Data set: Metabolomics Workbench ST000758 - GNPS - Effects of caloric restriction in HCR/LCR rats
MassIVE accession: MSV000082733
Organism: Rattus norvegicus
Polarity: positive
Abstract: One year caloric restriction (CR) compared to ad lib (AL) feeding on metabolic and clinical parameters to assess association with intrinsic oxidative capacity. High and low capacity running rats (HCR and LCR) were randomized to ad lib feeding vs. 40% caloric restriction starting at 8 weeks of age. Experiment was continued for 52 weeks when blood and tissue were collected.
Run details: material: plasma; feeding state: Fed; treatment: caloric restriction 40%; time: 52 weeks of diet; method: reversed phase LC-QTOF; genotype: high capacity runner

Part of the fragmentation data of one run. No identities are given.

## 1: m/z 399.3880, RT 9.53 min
strong (>30%): 399.388
medium (5-30%): 381.310 338.970 199.074 162.134 150.138 149.134 111.119
weak (<5%): 299.161 148.118

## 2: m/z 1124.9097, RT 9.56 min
strong (>30%): 1124.898 397.383
medium (5-30%): 832.666 734.641 699.605 575.496
weak (<5%): 869.724 745.595 395.369 391.281

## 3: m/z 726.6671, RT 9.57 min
strong (>30%): 726.669
medium (5-30%): 495.444 481.423 453.381 398.382 397.382 88.113
weak (<5%): 523.457 509.462 383.366

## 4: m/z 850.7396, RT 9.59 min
strong (>30%): 850.744
medium (5-30%): 833.702 817.635 815.675 763.603 577.485 548.543 537.516 537.487 369.347

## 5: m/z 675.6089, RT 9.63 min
strong (>30%): 675.603
medium (5-30%): 640.627 397.381 360.349
weak (<5%): 658.632 395.367 387.324 369.352 359.295 279.234

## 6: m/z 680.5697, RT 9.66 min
strong (>30%): 663.567 369.351
medium (5-30%): 663.452 624.504 295.227 277.217

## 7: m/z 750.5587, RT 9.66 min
strong (>30%): 750.554 715.661 88.114
medium (5-30%): 733.612 527.444 471.381 451.415 369.348 339.292
weak (<5%): 748.290

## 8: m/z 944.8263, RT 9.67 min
strong (>30%): 944.819 909.787
medium (5-30%): 631.561 627.532 606.552 599.503
weak (<5%): 607.554

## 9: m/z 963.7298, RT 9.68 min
strong (>30%): 963.730
medium (5-30%): 655.493 291.232
weak (<5%): 946.751 858.773 604.536 603.538 602.532 347.253 88.113

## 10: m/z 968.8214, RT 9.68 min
strong (>30%): 968.814 933.784
medium (5-30%): 651.531 649.515 631.564 607.552 606.551 605.552 603.532

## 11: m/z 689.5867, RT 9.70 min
strong (>30%): 689.580
medium (5-30%): 385.350 370.346 369.353 367.335 366.324 321.240 305.246
weak (<5%): 368.339 319.228

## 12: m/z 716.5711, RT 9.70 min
strong (>30%): 369.351
medium (5-30%): 398.386 397.382 319.231

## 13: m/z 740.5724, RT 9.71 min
strong (>30%): 740.568 369.351
medium (5-30%): 705.615 694.553 523.479 495.441 481.425
weak (<5%): 467.409

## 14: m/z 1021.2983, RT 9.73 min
strong (>30%): 986.817 985.848 985.816 963.726 689.568 657.568 369.353
medium (5-30%): 985.784 291.235 59.063

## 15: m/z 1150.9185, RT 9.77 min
strong (>30%): 1150.910
medium (5-30%): 895.743 894.752 613.478 603.525 601.520
weak (<5%): 1049.897 877.718 771.602 629.486

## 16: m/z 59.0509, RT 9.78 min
strong (>30%): 59.066
medium (5-30%): 59.053
weak (<5%): 59.378

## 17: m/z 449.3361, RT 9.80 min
strong (>30%): 449.337 59.062
medium (5-30%): 298.080

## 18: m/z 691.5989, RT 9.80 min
strong (>30%): 691.596 397.384
medium (5-30%): 371.358 370.345 369.349 323.256 295.227 277.218
weak (<5%): 370.357 161.132

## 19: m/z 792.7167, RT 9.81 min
strong (>30%): 575.497 547.469 521.456 495.440 493.423
medium (5-30%): 603.540 523.477 519.441 369.347 102.128

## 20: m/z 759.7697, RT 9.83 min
strong (>30%): 184.073 102.128
medium (5-30%): 742.628 742.525 185.076
weak (<5%): 742.615 415.081 59.065

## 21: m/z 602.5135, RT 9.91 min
strong (>30%): 602.522 88.113
medium (5-30%): 413.292 340.289 227.178
weak (<5%): 222.898 222.793

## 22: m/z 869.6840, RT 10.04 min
strong (>30%): 524.473 523.471
medium (5-30%): 852.710 624.505 623.499 596.476 595.465 550.488 549.486 311.238

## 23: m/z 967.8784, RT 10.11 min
strong (>30%): 88.114
medium (5-30%): 89.117

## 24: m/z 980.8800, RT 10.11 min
strong (>30%): 963.726 102.128
medium (5-30%): 655.484 291.230
weak (<5%): 963.809 945.846 945.781

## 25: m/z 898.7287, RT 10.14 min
strong (>30%): 881.749 603.524 601.511 600.507 599.497 598.489
medium (5-30%): 625.511 602.522 577.509 576.505

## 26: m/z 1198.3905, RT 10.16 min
strong (>30%): 1198.388
medium (5-30%): 445.370 430.384 429.370 88.113
weak (<5%): 1180.974 820.728 549.504 369.347 352.364

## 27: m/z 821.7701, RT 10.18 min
strong (>30%): 576.505 575.501 548.474 547.471 524.474 523.470
medium (5-30%): 550.489 549.485 522.458 521.454

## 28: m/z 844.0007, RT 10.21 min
strong (>30%): 579.520 571.472 523.474 453.482 385.341 184.075
medium (5-30%): 543.390 519.387

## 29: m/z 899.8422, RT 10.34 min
strong (>30%): 882.759 626.520 604.535 602.520 601.517 600.505 599.501 578.520
medium (5-30%): 577.517 576.505

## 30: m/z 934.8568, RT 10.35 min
strong (>30%): 934.856 630.616
medium (5-30%): 916.849 903.735 632.629 612.605 264.269 262.253 102.129

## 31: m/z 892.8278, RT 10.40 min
strong (>30%): 892.826
medium (5-30%): 88.114
weak (<5%): 875.713 857.735 857.708 845.673 827.676 599.506 589.513 577.523

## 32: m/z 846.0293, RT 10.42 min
strong (>30%): 758.568 369.350
medium (5-30%): 828.692 828.609 759.606 369.373 184.077
weak (<5%): 785.608 215.177

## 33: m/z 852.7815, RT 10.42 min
strong (>30%): 852.780
medium (5-30%): 579.517 578.512 577.507 576.506 555.513 554.510 553.508 552.499
weak (<5%): 551.494

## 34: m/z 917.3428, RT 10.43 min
strong (>30%): 917.340 613.890 612.882
medium (5-30%): 614.895 611.878

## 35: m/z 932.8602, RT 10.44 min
strong (>30%): 932.858 102.129
weak (<5%): 603.537 577.516 88.113

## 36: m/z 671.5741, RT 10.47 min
strong (>30%): 671.572 369.353
weak (<5%): 173.133

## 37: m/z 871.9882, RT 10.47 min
strong (>30%): 854.127 784.567 615.501 599.502 598.508 575.495 573.484 551.518 551.489 537.489

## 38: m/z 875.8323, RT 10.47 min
strong (>30%): 858.760 602.520 601.517 578.519 577.516 576.505 575.502
medium (5-30%): 840.751 604.535 574.491

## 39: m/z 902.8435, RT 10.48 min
strong (>30%): 885.781 605.541 604.538 603.526 602.522 601.515
medium (5-30%): 867.768 629.541 600.507 599.502

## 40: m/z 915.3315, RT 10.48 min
strong (>30%): 915.329 612.884 611.878 610.871
medium (5-30%): 613.890 609.865
weak (<5%): 614.888

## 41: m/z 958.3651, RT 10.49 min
strong (>30%): 958.369
medium (5-30%): 102.129 59.063
weak (<5%): 955.781 955.298 940.771 88.114

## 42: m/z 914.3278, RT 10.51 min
strong (>30%): 914.322 610.871 609.865
medium (5-30%): 613.889 612.883 611.877
weak (<5%): 895.866 608.858 603.531 601.515

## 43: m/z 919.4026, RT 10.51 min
strong (>30%): 614.893 613.890
medium (5-30%): 615.897 612.881

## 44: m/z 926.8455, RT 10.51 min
strong (>30%): 909.786 629.548 627.533 599.502
medium (5-30%): 653.547 631.563 625.511 603.533 601.517 577.517

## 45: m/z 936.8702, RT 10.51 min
strong (>30%): 936.867 632.632
medium (5-30%): 918.859 614.619 264.268

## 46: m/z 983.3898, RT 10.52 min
strong (>30%): 983.392
medium (5-30%): 88.114
weak (<5%): 966.765 965.725 689.647 665.626 601.514 369.347 100.111 74.099

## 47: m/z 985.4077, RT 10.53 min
strong (>30%): 985.404
medium (5-30%): 102.129 88.114
weak (<5%): 103.132

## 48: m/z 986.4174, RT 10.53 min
strong (>30%): 986.412
medium (5-30%): 102.129 88.113
weak (<5%): 103.132 89.117

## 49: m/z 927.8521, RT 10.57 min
strong (>30%): 910.787 654.551 630.549 628.535 627.530 578.520 577.516
medium (5-30%): 653.546 626.518 604.534

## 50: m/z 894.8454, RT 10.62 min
strong (>30%): 894.839
medium (5-30%): 88.113
weak (<5%): 877.736 859.724 847.676 829.666 578.526 577.397 552.516

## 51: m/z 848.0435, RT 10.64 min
strong (>30%): 830.872 830.765 760.576 576.504 574.495 550.528 549.525 184.074
medium (5-30%): 830.858 573.528

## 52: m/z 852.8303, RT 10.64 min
strong (>30%): 579.525 578.522 553.509 552.506
medium (5-30%): 577.517 551.499 550.490

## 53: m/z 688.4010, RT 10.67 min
strong (>30%): 369.351
medium (5-30%): 415.226 161.130
weak (<5%): 175.147 133.093

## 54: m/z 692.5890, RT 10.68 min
strong (>30%): 371.358 370.355 369.352

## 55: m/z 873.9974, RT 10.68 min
strong (>30%): 856.749 786.620 786.590 600.503 599.499 576.504 575.500
medium (5-30%): 601.517 576.541 575.535

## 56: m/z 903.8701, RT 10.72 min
strong (>30%): 606.553 605.550 604.537 603.534 602.522 601.518
medium (5-30%): 886.791 630.552 629.549 576.505

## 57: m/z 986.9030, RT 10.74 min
strong (>30%): 986.903
medium (5-30%): 102.129
weak (<5%): 983.732 969.709 369.349 88.114

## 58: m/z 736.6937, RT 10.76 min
strong (>30%): 736.688 88.113
medium (5-30%): 719.589 701.565 449.292 431.280 369.346 88.078
weak (<5%): 718.594 197.016

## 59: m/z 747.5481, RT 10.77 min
strong (>30%): 379.215 369.351 319.196
medium (5-30%): 745.173 337.203 287.271 247.237 243.210 175.147 135.121

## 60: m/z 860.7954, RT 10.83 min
strong (>30%): 860.791 563.540
medium (5-30%): 843.777 601.519 587.540 575.505 565.552 561.524 559.507
weak (<5%): 603.535

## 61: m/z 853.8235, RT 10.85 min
strong (>30%): 580.537 579.533 552.506
medium (5-30%): 551.502

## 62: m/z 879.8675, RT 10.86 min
strong (>30%): 606.553 605.549 580.536 579.533 578.522 577.518
medium (5-30%): 552.504
weak (<5%): 876.990 862.791

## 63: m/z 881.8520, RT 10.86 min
strong (>30%): 608.562 607.558 606.552 582.542 581.540 580.532 579.525 578.520
medium (5-30%): 577.518 552.505

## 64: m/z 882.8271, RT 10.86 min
strong (>30%): 882.829
medium (5-30%): 609.565 608.557 607.557 582.543 581.539 580.530 579.523
weak (<5%): 583.551 552.513

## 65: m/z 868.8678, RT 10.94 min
strong (>30%): 581.538 580.536 579.533

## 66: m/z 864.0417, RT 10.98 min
strong (>30%): 590.557 589.555 566.558 565.552 564.542 563.538
medium (5-30%): 846.794 604.536 562.525 561.521

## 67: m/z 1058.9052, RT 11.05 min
strong (>30%): 1058.905 391.283
medium (5-30%): 713.638 408.309
weak (<5%): 1041.887 761.633 647.500 279.160 149.021

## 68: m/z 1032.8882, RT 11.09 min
strong (>30%): 1032.881
medium (5-30%): 1015.856 687.624 391.284
weak (<5%): 999.818 999.790 983.771 735.625 647.503 311.238

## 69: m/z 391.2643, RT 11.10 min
strong (>30%): 149.024
medium (5-30%): 279.158 167.034

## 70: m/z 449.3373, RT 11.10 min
strong (>30%): 449.338 59.063
medium (5-30%): 173.090 102.129

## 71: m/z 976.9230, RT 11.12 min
strong (>30%): 976.918
medium (5-30%): 88.114
weak (<5%): 973.784 675.644 673.599 599.514 352.353 59.062

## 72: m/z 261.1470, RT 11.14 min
strong (>30%): 226.178 158.995 98.976
medium (5-30%): 201.026 160.037 141.042 141.000 99.979
weak (<5%): 71.955

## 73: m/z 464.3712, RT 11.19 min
strong (>30%): 464.370 74.098
medium (5-30%): 447.111 446.361 431.096 429.370 343.014 342.003 221.086 149.026

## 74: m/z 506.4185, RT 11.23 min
strong (>30%): 116.144
medium (5-30%): 506.421 88.113
weak (<5%): 489.294

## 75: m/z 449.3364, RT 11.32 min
strong (>30%): 449.338 59.064
medium (5-30%): 102.132 88.111 59.086

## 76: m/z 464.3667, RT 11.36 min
strong (>30%): 464.362 447.122 431.079 343.015 74.098
medium (5-30%): 447.361 447.345 341.015 223.055 88.115

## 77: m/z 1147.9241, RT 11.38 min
strong (>30%): 1147.917
medium (5-30%): 979.804 703.565 701.547 631.471
weak (<5%): 685.562 563.436 468.354 453.326 429.371

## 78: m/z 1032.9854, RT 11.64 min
strong (>30%): 1032.976
medium (5-30%): 1015.824 999.812 997.816 983.777 715.674 691.650 689.638 603.540 88.113

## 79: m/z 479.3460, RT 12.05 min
strong (>30%): 88.114
medium (5-30%): 89.117

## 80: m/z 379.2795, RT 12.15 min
strong (>30%): 379.281 214.952
medium (5-30%): 318.997 276.977 275.013 274.972 258.965 256.966 232.964 149.024

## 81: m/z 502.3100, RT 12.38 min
strong (>30%): 502.315 485.351 88.113
medium (5-30%): 467.410 467.359 382.262 369.351 359.204 323.228 291.226

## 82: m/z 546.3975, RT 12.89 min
strong (>30%): 546.396 529.369 427.307
medium (5-30%): 529.462 413.290 403.237 385.262 371.238 229.082 227.085

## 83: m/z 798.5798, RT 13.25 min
strong (>30%): 391.284
medium (5-30%): 798.583 279.161 167.034 149.023

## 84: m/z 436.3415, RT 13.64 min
strong (>30%): 436.339 419.314 149.023 88.113
medium (5-30%): 419.277 419.242 401.245 391.280 275.162 102.129

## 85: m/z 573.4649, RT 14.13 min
strong (>30%): 573.463
medium (5-30%): 538.497 59.063
weak (<5%): 513.217 513.181 471.188 415.273 413.267 183.194 182.191

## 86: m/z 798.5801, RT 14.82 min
strong (>30%): 391.283
medium (5-30%): 798.581 279.159 167.033 149.023

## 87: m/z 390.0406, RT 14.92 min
strong (>30%): 373.312 355.286 355.071 88.113
medium (5-30%): 355.247 349.061 288.034 263.236 181.016 102.130

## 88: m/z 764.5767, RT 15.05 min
strong (>30%): 764.571
medium (5-30%): 579.533 102.128
weak (<5%): 413.261

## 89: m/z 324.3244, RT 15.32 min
strong (>30%): 324.326
medium (5-30%): 237.084 195.037 116.969
weak (<5%): 307.266 263.997 229.144 102.127 98.977 88.114

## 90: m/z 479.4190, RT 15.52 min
strong (>30%): 88.113
medium (5-30%): 89.117

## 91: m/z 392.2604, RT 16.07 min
strong (>30%): 150.027 149.024
medium (5-30%): 280.163 168.038 167.034

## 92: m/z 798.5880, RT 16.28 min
strong (>30%): 391.284
medium (5-30%): 798.589 279.159 167.034 149.023

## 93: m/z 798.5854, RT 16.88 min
strong (>30%): 391.283
medium (5-30%): 798.582 279.158 167.034 149.024

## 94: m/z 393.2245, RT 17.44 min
strong (>30%): 151.028 150.027 149.023
medium (5-30%): 281.165 280.164 169.039 168.037 167.033
weak (<5%): 71.087

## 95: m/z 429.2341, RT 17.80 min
strong (>30%): 429.239
medium (5-30%): 383.330
weak (<5%): 415.925 369.194 368.973 341.017 164.921 102.130 89.116 88.113

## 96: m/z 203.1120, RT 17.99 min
strong (>30%): 143.055 101.009 83.000
medium (5-30%): 203.112 173.110 161.067 161.030 143.019 119.019 111.004

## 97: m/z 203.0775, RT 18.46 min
strong (>30%): 143.056 101.009 82.999
medium (5-30%): 203.075 186.155 186.107 161.968 161.067 143.019 119.020

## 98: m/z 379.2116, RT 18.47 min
strong (>30%): 214.954
medium (5-30%): 379.217 276.956 275.006 258.950 256.999 256.964 232.963 172.942 149.023
